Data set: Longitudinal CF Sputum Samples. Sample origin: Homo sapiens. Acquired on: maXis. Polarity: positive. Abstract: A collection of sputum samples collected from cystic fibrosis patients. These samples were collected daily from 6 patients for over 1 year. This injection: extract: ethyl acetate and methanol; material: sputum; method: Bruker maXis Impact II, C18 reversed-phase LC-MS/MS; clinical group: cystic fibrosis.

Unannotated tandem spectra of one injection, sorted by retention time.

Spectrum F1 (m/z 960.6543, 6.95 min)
high [>50%]: 522.353 | mid [15-50%]: 480.344 / 523.354 | low [<15%]: 104.107 / 141.074 / 184.067 / 337.270 / 369.360 / 438.298 / 481.347 / 482.355 / 524.362 / 544.341 / 809.755

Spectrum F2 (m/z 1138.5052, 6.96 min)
high [>50%]: 1138.502 | mid [15-50%]: 104.108 / 545.339 | low [<15%]: 184.068 / 230.116 / 397.276 / 440.319 / 522.347 / 544.344 / 576.328 / 632.625 / 697.393 / 1136.607 / 1136.813

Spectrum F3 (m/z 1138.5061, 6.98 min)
high [>50%]: 1138.504 | low [<15%]: 222.128 / 457.292 / 472.313 / 482.363 / 544.329 / 605.552 / 637.345 / 655.359 / 747.621 / 951.441 / 997.508 / 1117.034 / 1136.726

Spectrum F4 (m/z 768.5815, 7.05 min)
high [>50%]: 184.073 | mid [15-50%]: 627.543 | low [<15%]: 124.999 / 164.007 / 339.277 / 363.299 / 580.538 / 590.917 / 625.521 / 628.536 / 629.544 / 699.963 / 709.501 / 712.073

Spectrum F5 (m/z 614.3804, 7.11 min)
high [>50%]: 138.054 / 168.065 / 264.269 / 520.506 | mid [15-50%]: 126.053 / 186.075 / 204.086 / 265.267 / 282.278 / 366.143 / 502.493 / 521.512 | low [<15%]: 96.041 / 140.062

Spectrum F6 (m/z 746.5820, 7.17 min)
high [>50%]: 184.072 | mid [15-50%]: 605.547 | low [<15%]: 124.999 / 135.111 / 185.078 / 265.256 / 341.301 / 603.535 / 604.534 / 606.552 / 607.557

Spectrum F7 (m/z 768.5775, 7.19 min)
high [>50%]: 184.072 | low [<15%]: 107.087 / 185.075 / 269.226 / 339.287 / 341.300 / 342.306 / 626.527 / 627.526 / 629.537 / 687.420 / 725.505 / 726.527 / 768.587

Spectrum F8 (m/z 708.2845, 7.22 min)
high [>50%]: 184.072 / 365.134 | mid [15-50%]: 366.137 | low [<15%]: 154.081 / 163.074 / 185.094 / 209.125 / 212.142 / 313.275 / 327.686 / 340.296 / 367.139 / 368.234 / 399.214

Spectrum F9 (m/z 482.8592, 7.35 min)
high [>50%]: 341.304 | mid [15-50%]: 342.309 | low [<15%]: 111.084 / 117.089 / 155.010 / 175.133 / 198.051 / 216.062 / 265.249 / 310.311 / 331.198 / 339.285 / 340.285 / 363.188

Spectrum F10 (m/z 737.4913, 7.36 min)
high [>50%]: 380.240 | mid [15-50%]: 184.073 / 381.242 | low [<15%]: 169.133 / 185.077 / 251.117 / 267.091 / 341.305 / 361.269 / 376.998 / 382.252 / 383.192 / 734.564 / 735.581

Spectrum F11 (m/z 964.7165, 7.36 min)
high [>50%]: 482.324 | mid [15-50%]: 341.303 / 464.311 / 483.324 | low [<15%]: 117.091 / 175.134 / 176.136 / 184.073 / 233.177 / 234.173 / 291.221 / 342.309 / 350.277 / 964.714

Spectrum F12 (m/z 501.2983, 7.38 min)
high [>50%]: 461.261 | low [<15%]: 120.966 / 169.106 / 255.122 / 277.111 / 341.308 / 359.207 / 361.271 / 364.976 / 378.189 / 381.293 / 443.254 / 462.260 / 495.234

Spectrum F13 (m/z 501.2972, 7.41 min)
high [>50%]: 461.263 | mid [15-50%]: 361.273 / 363.287 / 443.250 | low [<15%]: 129.063 / 195.010 / 215.111 / 228.124 / 235.101 / 291.230 / 341.266 / 341.300 / 359.205 / 462.268

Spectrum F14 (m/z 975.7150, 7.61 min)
high [>50%]: 510.391 | mid [15-50%]: 508.375 / 511.392 | low [<15%]: 104.108 / 242.168 / 415.167 / 466.325 / 467.326 / 507.167 / 508.680 / 509.383 / 510.290 / 512.408 / 532.376

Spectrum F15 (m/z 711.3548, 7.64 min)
high [>50%]: 217.121 / 711.352 | mid [15-50%]: 117.068 / 184.073 / 539.208 | low [<15%]: 179.118 / 190.098 / 227.124 / 277.142 / 355.168 / 540.199 / 591.303 / 652.476 / 708.493

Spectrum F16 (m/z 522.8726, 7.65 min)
high [>50%]: 184.072 / 341.304 | mid [15-50%]: 117.089 / 175.134 / 339.282 / 389.251 / 421.269 | low [<15%]: 173.021 / 233.171 / 264.267 / 331.204 / 337.275 / 354.299 / 447.327

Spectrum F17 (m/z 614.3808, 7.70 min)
high [>50%]: 138.054 / 264.267 / 520.506 | mid [15-50%]: 168.064 / 186.076 / 204.086 / 265.271 / 282.276 / 366.139 / 521.512 | low [<15%]: 126.053 / 144.067 / 490.492 / 502.501

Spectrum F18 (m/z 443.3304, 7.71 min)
high [>50%]: 165.088 | mid [15-50%]: 181.118 / 443.332 | low [<15%]: 98.074 / 136.059 / 138.074 / 166.088 / 167.102 / 179.104 / 182.121 / 194.114 / 287.191 / 297.197 / 325.238

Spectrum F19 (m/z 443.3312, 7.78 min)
high [>50%]: 443.334 | mid [15-50%]: 165.086 | low [<15%]: 104.099 / 110.060 / 158.029 / 179.101 / 181.116 / 205.128 / 212.128 / 218.111 / 264.263 / 268.236 / 293.314 / 373.105

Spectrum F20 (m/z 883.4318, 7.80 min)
high [>50%]: 184.070 / 627.534 / 883.428 | mid [15-50%]: 283.022 / 341.309 / 603.531 | low [<15%]: 185.072 / 189.126 / 342.308 / 361.288 / 601.517 / 604.536 / 605.544 / 879.698

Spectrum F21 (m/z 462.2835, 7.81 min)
high [>50%]: 208.133 / 462.280 | mid [15-50%]: 181.128 / 223.059 / 226.150 / 294.310 | low [<15%]: 150.129 / 163.108 / 164.141 / 182.120 / 213.114 / 274.190 / 290.132 / 402.268

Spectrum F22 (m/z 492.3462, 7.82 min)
high [>50%]: 320.331 | mid [15-50%]: 338.343 | low [<15%]: 136.998 / 138.129 / 174.053 / 198.065 / 217.119 / 237.071 / 321.336 / 339.345 / 373.259 / 393.249 / 433.351 / 492.339

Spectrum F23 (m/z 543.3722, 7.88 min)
high [>50%]: 234.149 / 294.169 / 312.180 | mid [15-50%]: 117.091 / 207.138 / 233.175 / 313.192 / 389.255 / 447.293 | low [<15%]: 157.125 / 252.161 / 331.208 / 497.298 / 523.532

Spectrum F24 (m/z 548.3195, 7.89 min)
high [>50%]: 548.320 | mid [15-50%]: 188.143 / 234.146 / 376.182 / 436.190 / 488.296 | low [<15%]: 207.136 / 252.154 / 299.146 / 425.311 / 428.277 / 437.193 / 447.292 / 545.374

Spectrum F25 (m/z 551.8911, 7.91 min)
high [>50%]: 549.320 | mid [15-50%]: 117.090 / 157.118 / 175.129 / 291.216 / 335.232 / 374.264 / 489.301 / 493.272 / 548.313 / 550.329 | low [<15%]: 313.195 / 387.239 / 550.385

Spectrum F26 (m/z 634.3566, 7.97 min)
high [>50%]: 634.357 | mid [15-50%]: 242.154 / 260.167 / 574.339 | low [<15%]: 205.119 / 257.218 / 264.265 / 269.226 / 320.195 / 380.201 / 402.182 / 454.291 / 462.212 / 631.400

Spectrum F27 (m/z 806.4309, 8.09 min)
high [>50%]: 184.072 | mid [15-50%]: 806.424 | low [<15%]: 146.982 / 164.993 / 185.077 / 372.212 / 387.281 / 389.296 / 432.239 / 605.548 / 625.518 / 626.510 / 634.284 / 746.407

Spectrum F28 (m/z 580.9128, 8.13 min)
high [>50%]: 117.089 / 184.073 / 389.248 | mid [15-50%]: 108.085 / 175.132 / 176.137 / 186.123 / 233.183 / 294.152 / 340.314 / 447.300 / 448.293 / 505.335 / 578.411

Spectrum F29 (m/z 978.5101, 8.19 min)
high [>50%]: 978.501 | low [<15%]: 179.097 / 341.299 / 424.263 / 484.269 / 486.270 / 504.211 / 541.346 / 542.346 / 601.366 / 606.558 / 679.948 / 725.345 / 918.478

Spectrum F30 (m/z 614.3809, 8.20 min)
high [>50%]: 138.055 / 204.086 / 264.268 / 520.508 | mid [15-50%]: 144.062 / 168.067 / 186.076 / 265.269 / 366.136 / 502.504 / 521.512 | low [<15%]: 126.053 / 282.280 / 503.492

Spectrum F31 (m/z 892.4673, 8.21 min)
high [>50%]: 629.548 / 630.551 / 892.469 | mid [15-50%]: 631.560 | low [<15%]: 104.105 / 184.070 / 257.129 / 341.304 / 342.308 / 395.289 / 399.248 / 440.245 / 628.538 / 639.309

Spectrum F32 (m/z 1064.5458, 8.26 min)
high [>50%]: 1064.546 | low [<15%]: 184.070 / 341.205 / 373.303 / 432.264 / 506.251 / 507.352 / 569.367 / 570.312 / 631.620 / 685.449 / 810.375 / 815.360 / 893.526

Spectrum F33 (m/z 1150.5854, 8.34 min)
high [>50%]: 1150.580 | mid [15-50%]: 898.423 | low [<15%]: 219.209 / 478.339 / 734.630 / 743.567 / 768.606 / 770.641 / 808.605 / 809.572 / 811.685 / 823.637 / 897.445 / 1145.615

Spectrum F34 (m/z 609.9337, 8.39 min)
high [>50%]: 115.073 / 175.134 / 233.173 / 331.226 / 367.264 / 389.245 / 447.300 / 505.341 / 563.381 | mid [15-50%]: 186.121 / 215.146 / 237.158 / 371.252 / 561.363

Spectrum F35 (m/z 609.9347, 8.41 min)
high [>50%]: 117.091 / 175.136 / 233.173 / 389.250 / 447.288 | mid [15-50%]: 157.103 / 215.169 / 313.193 / 331.209 / 371.240 / 390.248 / 505.339 / 563.391 / 608.355

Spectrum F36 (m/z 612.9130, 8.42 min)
high [>50%]: 138.054 / 612.917 | mid [15-50%]: 117.089 / 168.062 / 175.132 / 186.075 / 204.084 / 233.174 / 264.269 / 366.132 / 389.248 / 447.293 / 505.341 / 520.509

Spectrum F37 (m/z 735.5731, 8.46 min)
high [>50%]: 379.280 | mid [15-50%]: 184.072 / 380.284 | low [<15%]: 185.075 / 381.285

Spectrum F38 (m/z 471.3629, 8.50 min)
high [>50%]: 165.088 / 181.118 | mid [15-50%]: 325.235 | low [<15%]: 138.075 / 151.072 / 165.137 / 166.088 / 167.099 / 179.107 / 182.126 / 326.234 / 469.313

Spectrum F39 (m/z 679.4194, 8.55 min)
high [>50%]: 184.073 / 679.415 | mid [15-50%]: 495.266 | low [<15%]: 124.994 / 233.114 / 278.279 / 279.262 / 311.149 / 313.267 / 315.270 / 447.256 / 620.376 / 663.453 / 677.335

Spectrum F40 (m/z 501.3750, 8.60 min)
high [>50%]: 165.087 / 181.121 / 499.299 | mid [15-50%]: 325.235 | low [<15%]: 135.079 / 136.059 / 147.113 / 148.083 / 166.090 / 193.100 / 197.077 / 208.132 / 253.177 / 390.994

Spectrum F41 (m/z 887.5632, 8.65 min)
high [>50%]: 627.534 / 628.537 / 629.548 | mid [15-50%]: 184.073 / 283.013 / 341.299 / 630.546 | low [<15%]: 85.099 / 132.089 / 185.077 / 342.314 / 382.170 / 603.528 / 631.568

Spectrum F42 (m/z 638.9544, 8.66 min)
high [>50%]: 157.122 / 175.133 / 233.177 / 313.197 / 389.252 / 447.289 / 503.321 / 505.334 / 564.379 / 636.408 / 637.300 | mid [15-50%]: 117.087 / 448.291 / 622.424

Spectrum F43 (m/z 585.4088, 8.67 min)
high [>50%]: 280.154 | mid [15-50%]: 184.072 / 234.150 / 262.145 | low [<15%]: 104.110 / 167.071 / 207.133 / 228.035 / 251.136 / 281.150 / 421.262 / 527.346 / 565.305 / 585.410

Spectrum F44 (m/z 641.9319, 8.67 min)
high [>50%]: 641.939 | mid [15-50%]: 117.089 / 186.120 / 302.212 / 390.253 / 447.295 / 505.335 / 621.410 | low [<15%]: 197.127 / 233.174 / 291.223 / 389.263 / 448.288 / 487.324

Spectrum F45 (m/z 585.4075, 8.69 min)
high [>50%]: 234.150 / 280.154 | mid [15-50%]: 242.101 / 262.145 / 354.223 | low [<15%]: 104.106 / 184.071 / 232.135 / 235.151 / 240.101 / 252.159 / 298.164 / 336.207 / 530.341

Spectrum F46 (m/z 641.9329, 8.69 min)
high [>50%]: 641.931 | mid [15-50%]: 117.089 / 233.173 / 447.295 | low [<15%]: 157.103 / 157.116 / 313.199 / 331.210 / 429.283 / 446.280 / 464.270 / 561.366 / 563.362 / 638.406

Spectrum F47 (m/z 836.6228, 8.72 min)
high [>50%]: 184.072 | low [<15%]: 185.075 / 337.276 / 361.272 / 363.286 / 389.300 / 649.512 / 652.607 / 653.592 / 775.511 / 776.594 / 833.582 / 834.594 / 836.631

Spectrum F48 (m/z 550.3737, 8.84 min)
high [>50%]: 258.149 / 276.157 | mid [15-50%]: 217.123 / 235.132 / 322.164 / 336.183 / 378.230 / 392.240 / 434.291 / 550.373 | low [<15%]: 149.093 / 184.075 / 277.162 / 438.252

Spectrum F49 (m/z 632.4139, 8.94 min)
high [>50%]: 632.411 | mid [15-50%]: 460.264 / 572.389 / 573.394 / 630.406 | low [<15%]: 181.121 / 216.139 / 253.105 / 348.145 / 396.665 / 418.266 / 520.303 / 521.289 / 629.430

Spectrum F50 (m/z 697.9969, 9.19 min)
high [>50%]: 184.071 | mid [15-50%]: 337.273 / 339.288 / 364.259 | low [<15%]: 117.093 / 185.077 / 233.178 / 279.260 / 338.276 / 389.248 / 505.328 / 559.506 / 560.514 / 561.539

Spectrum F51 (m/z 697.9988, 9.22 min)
high [>50%]: 184.073 | mid [15-50%]: 337.272 / 339.289 / 364.257 | low [<15%]: 175.129 / 185.075 / 186.077 / 263.233 / 279.271 / 309.220 / 338.275 / 559.509 / 561.522 / 694.558

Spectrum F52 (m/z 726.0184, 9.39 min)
high [>50%]: 337.274 / 339.288 / 542.488 / 666.484 | mid [15-50%]: 184.072 / 543.497 / 585.523 / 587.537 / 667.488 | low [<15%]: 146.978 / 185.078 / 338.276 / 392.289 / 586.527

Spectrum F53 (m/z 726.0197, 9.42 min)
high [>50%]: 337.272 | mid [15-50%]: 184.073 / 339.287 / 542.489 / 543.493 / 585.525 / 586.525 / 666.484 / 667.484 | low [<15%]: 185.076 / 338.274 / 390.275 / 392.292 / 587.534

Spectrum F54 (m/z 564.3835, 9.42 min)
high [>50%]: 104.108 / 282.280 / 310.311 | mid [15-50%]: 105.108 / 184.073 / 283.278 / 327.338 / 328.337 / 370.253 / 392.244 / 482.388 / 504.359 / 564.383 | low [<15%]: 483.381

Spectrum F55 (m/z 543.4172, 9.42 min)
high [>50%]: 185.080 / 258.133 / 543.425 | mid [15-50%]: 139.074 / 156.069 / 167.068 / 183.064 / 264.124 / 370.256 / 482.387 | low [<15%]: 165.054 / 184.068 / 259.146 / 483.378

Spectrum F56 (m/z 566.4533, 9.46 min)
high [>50%]: 104.106 / 184.072 / 282.281 / 566.460 | mid [15-50%]: 283.282 / 309.327 / 310.308 | low [<15%]: 104.130 / 125.000 / 134.033 / 299.312 / 311.310 / 327.340 / 504.135

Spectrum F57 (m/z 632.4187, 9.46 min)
high [>50%]: 211.095 | mid [15-50%]: 193.090 / 212.100 / 293.165 / 308.146 / 520.299 / 572.386 | low [<15%]: 184.072 / 229.108 / 251.090 / 267.129 / 271.114 / 573.395 / 630.396

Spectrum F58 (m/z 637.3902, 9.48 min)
high [>50%]: 211.097 | mid [15-50%]: 133.084 / 637.395 | low [<15%]: 113.059 / 184.074 / 195.105 / 313.278 / 315.182 / 324.223 / 465.259 / 577.369 / 634.407 / 634.449 / 635.392

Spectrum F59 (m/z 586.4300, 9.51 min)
high [>50%]: 249.111 | mid [15-50%]: 85.030 / 125.002 / 138.063 / 231.104 / 267.124 / 285.127 | low [<15%]: 104.012 / 221.117 / 232.101 / 239.120 / 268.137 / 397.258 / 529.371

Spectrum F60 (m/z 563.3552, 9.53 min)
high [>50%]: 282.281 / 310.310 | mid [15-50%]: 104.106 / 177.089 / 184.071 / 193.120 / 281.294 / 563.361 | low [<15%]: 178.088 / 199.093 / 299.317 / 309.319 / 311.311 / 505.340

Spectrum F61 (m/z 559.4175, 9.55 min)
high [>50%]: 177.088 | mid [15-50%]: 193.121 | low [<15%]: 141.052 / 178.090 / 197.080 / 221.046 / 221.107 / 281.170 / 297.202 / 309.201 / 337.241 / 353.225 / 413.288 / 441.318

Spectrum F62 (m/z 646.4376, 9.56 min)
high [>50%]: 646.429 | mid [15-50%]: 586.411 | low [<15%]: 234.144 / 264.265 / 280.155 / 292.149 / 362.159 / 391.202 / 474.286 / 534.299 / 535.301 / 587.408 / 643.473 / 644.408

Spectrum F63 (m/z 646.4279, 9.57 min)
high [>50%]: 646.428 | mid [15-50%]: 586.403 | low [<15%]: 216.096 / 234.146 / 235.130 / 235.151 / 241.103 / 262.143 / 280.156 / 281.153 / 474.284 / 534.305 / 535.313 / 587.410

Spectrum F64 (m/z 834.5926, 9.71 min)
high [>50%]: 184.072 | mid [15-50%]: 236.236 / 264.267 / 492.475 / 493.479 | low [<15%]: 185.073 / 265.268 / 361.270 / 474.466 / 773.504 / 816.577 / 817.577 / 832.585 / 834.604

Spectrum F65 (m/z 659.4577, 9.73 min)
high [>50%]: 659.458 | mid [15-50%]: 599.438 | low [<15%]: 223.145 / 269.154 / 334.131 / 353.213 / 381.269 / 417.203 / 417.271 / 465.332 / 547.329 / 548.343 / 577.448 / 600.427

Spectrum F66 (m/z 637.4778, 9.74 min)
high [>50%]: 269.145 / 311.159 / 353.205 / 363.266 / 381.277 / 423.283 / 441.295 / 637.473 | mid [15-50%]: 223.143 / 317.182 / 335.198 / 364.264 / 465.332 / 477.314

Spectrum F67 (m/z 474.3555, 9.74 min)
high [>50%]: 474.351 | mid [15-50%]: 362.225 | low [<15%]: 127.082 / 137.123 / 138.117 / 151.074 / 155.071 / 165.091 / 169.082 / 178.119 / 215.085 / 250.120 / 398.295 / 414.194

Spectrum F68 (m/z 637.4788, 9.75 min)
high [>50%]: 269.150 / 311.159 / 335.197 / 353.205 / 363.259 / 381.273 / 465.333 / 637.477 | mid [15-50%]: 317.189 / 423.279 / 441.296 / 525.346 / 553.418 / 577.452

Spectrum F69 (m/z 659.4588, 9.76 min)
high [>50%]: 659.458 | mid [15-50%]: 599.439 | low [<15%]: 184.074 / 269.144 / 270.151 / 333.139 / 353.210 / 417.277 / 443.317 / 465.325 / 487.314 / 547.340 / 577.467 / 600.440

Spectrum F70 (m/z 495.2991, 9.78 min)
high [>50%]: 495.303 | low [<15%]: 125.000 / 153.165 / 182.112 / 184.072 / 213.249 / 232.170 / 307.145 / 363.194 / 434.357 / 452.105

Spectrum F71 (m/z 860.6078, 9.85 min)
high [>50%]: 184.073 / 262.252 / 518.494 | mid [15-50%]: 519.493 | low [<15%]: 124.997 / 185.075 / 263.256 / 389.307 / 500.480 / 520.494 / 842.598 / 843.590 / 856.703 / 857.708

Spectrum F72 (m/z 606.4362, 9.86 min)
high [>50%]: 258.146 / 276.157 / 322.164 / 434.290 / 606.433 | mid [15-50%]: 217.119 / 235.133 / 336.179 / 337.182 / 364.173 / 435.290 / 494.309 | low [<15%]: 304.161 / 448.304

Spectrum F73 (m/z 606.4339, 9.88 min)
high [>50%]: 217.121 / 276.158 / 336.179 / 434.291 / 606.432 | mid [15-50%]: 235.132 / 258.147 / 277.157 / 322.164 / 364.174 / 494.306 | low [<15%]: 304.145 / 323.167 / 382.181

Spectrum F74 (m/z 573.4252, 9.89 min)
high [>50%]: 177.089 / 241.070 / 573.426 | mid [15-50%]: 169.046 / 193.119 / 195.067 / 213.074 / 223.056 / 239.056 / 331.234 / 337.243 / 427.298 | low [<15%]: 221.109 / 247.105

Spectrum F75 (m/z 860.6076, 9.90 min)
high [>50%]: 184.072 | mid [15-50%]: 262.255 / 518.493 | low [<15%]: 185.076 / 264.271 / 389.302 / 432.244 / 474.365 / 500.490 / 519.493 / 856.701 / 857.722 / 858.609 / 858.720

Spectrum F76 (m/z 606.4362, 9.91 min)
high [>50%]: 276.160 / 322.164 / 606.435 | mid [15-50%]: 217.121 / 235.133 / 258.147 / 277.165 / 304.151 / 336.181 / 364.176 / 434.290 / 435.292 | low [<15%]: 259.154 / 494.308

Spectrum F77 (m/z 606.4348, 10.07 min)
high [>50%]: 322.164 | mid [15-50%]: 276.158 / 304.153 / 323.168 / 434.288 | low [<15%]: 192.063 / 262.144 / 277.163 / 324.169 / 388.284 / 435.292 / 546.413 / 547.419 / 606.433

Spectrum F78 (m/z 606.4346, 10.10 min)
high [>50%]: 322.164 | mid [15-50%]: 276.160 / 304.153 / 323.167 / 434.288 | low [<15%]: 258.149 / 277.162 / 280.149 / 305.157 / 324.170 / 435.295 / 546.411 / 547.417 / 606.434

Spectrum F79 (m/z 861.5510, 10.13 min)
high [>50%]: 184.073 | mid [15-50%]: 415.185 / 416.182 / 471.231 / 527.298 / 619.295 / 675.349 / 861.552 | low [<15%]: 472.249 / 528.302 / 581.229 / 603.540 / 801.534 / 858.515

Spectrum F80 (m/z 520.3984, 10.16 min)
high [>50%]: 250.143 | mid [15-50%]: 190.121 / 191.107 / 232.131 / 278.139 / 296.148 / 520.396 | low [<15%]: 149.097 / 209.117 / 237.111 / 251.145 / 279.141 / 297.151 / 408.272

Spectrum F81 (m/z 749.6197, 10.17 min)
high [>50%]: 184.072 | low [<15%]: 185.076 / 186.076 / 361.272 / 389.302 / 605.547 / 606.551 / 607.557 / 746.603 / 747.609

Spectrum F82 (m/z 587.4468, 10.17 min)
high [>50%]: 177.088 | mid [15-50%]: 193.117 / 309.204 | low [<15%]: 178.089 / 194.125 / 211.061 / 213.073 / 221.116 / 281.172 / 310.204 / 337.234 / 338.238 / 441.319 / 469.350

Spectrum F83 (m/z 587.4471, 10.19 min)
high [>50%]: 177.088 | mid [15-50%]: 193.119 / 337.234 | low [<15%]: 178.089 / 193.049 / 211.059 / 213.076 / 237.149 / 281.170 / 309.201 / 338.248 / 367.137 / 441.322 / 497.392

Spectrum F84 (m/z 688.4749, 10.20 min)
high [>50%]: 184.072 / 688.474 | mid [15-50%]: 251.088 / 686.454 | low [<15%]: 137.093 / 194.052 / 234.155 / 254.114 / 290.183 / 308.140 / 339.285 / 574.339 / 628.438 / 628.474

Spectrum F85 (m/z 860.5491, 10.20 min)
high [>50%]: 184.072 | mid [15-50%]: 860.550 | low [<15%]: 184.045 / 185.077 / 208.005 / 217.174 / 315.179 / 389.300 / 675.511 / 792.572 / 814.616 / 855.681 / 857.715 / 858.591

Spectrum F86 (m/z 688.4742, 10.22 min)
high [>50%]: 184.072 / 688.471 | mid [15-50%]: 251.087 / 686.451 | low [<15%]: 235.085 / 262.149 / 269.135 / 277.149 / 308.148 / 325.162 / 516.338 / 549.488 / 576.352 / 628.455

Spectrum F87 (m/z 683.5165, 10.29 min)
high [>50%]: 308.147 | mid [15-50%]: 244.132 / 262.139 / 309.149 | low [<15%]: 138.062 / 184.071 / 186.078 / 216.137 / 251.092 / 290.137 / 306.131 / 326.158 / 364.211 / 519.365

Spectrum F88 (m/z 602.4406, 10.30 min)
high [>50%]: 602.440 | mid [15-50%]: 378.186 / 490.311 / 600.419 | low [<15%]: 109.099 / 209.079 / 264.122 / 278.134 / 306.250 / 376.167 / 488.300 / 490.266 / 491.321 / 546.382

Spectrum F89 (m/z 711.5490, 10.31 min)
high [>50%]: 184.072 | mid [15-50%]: 185.076 / 186.081 | low [<15%]: 86.107 / 121.098 / 125.010 / 233.168 / 243.208 / 308.142 / 337.270 / 413.318 / 575.498 / 707.535 / 708.558

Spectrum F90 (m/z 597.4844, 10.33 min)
high [>50%]: 264.124 | mid [15-50%]: 184.059 / 192.136 / 236.125 / 262.104 / 282.133 / 488.300 | low [<15%]: 190.122 / 220.098 / 234.108 / 296.320 / 355.261 / 556.029 / 559.564

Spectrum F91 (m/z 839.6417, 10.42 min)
high [>50%]: 184.072 | mid [15-50%]: 146.980 / 185.072 / 836.609 | low [<15%]: 227.188 / 338.273 / 364.309 / 379.169 / 603.403 / 653.567 / 778.571 / 779.580 / 835.655 / 837.669
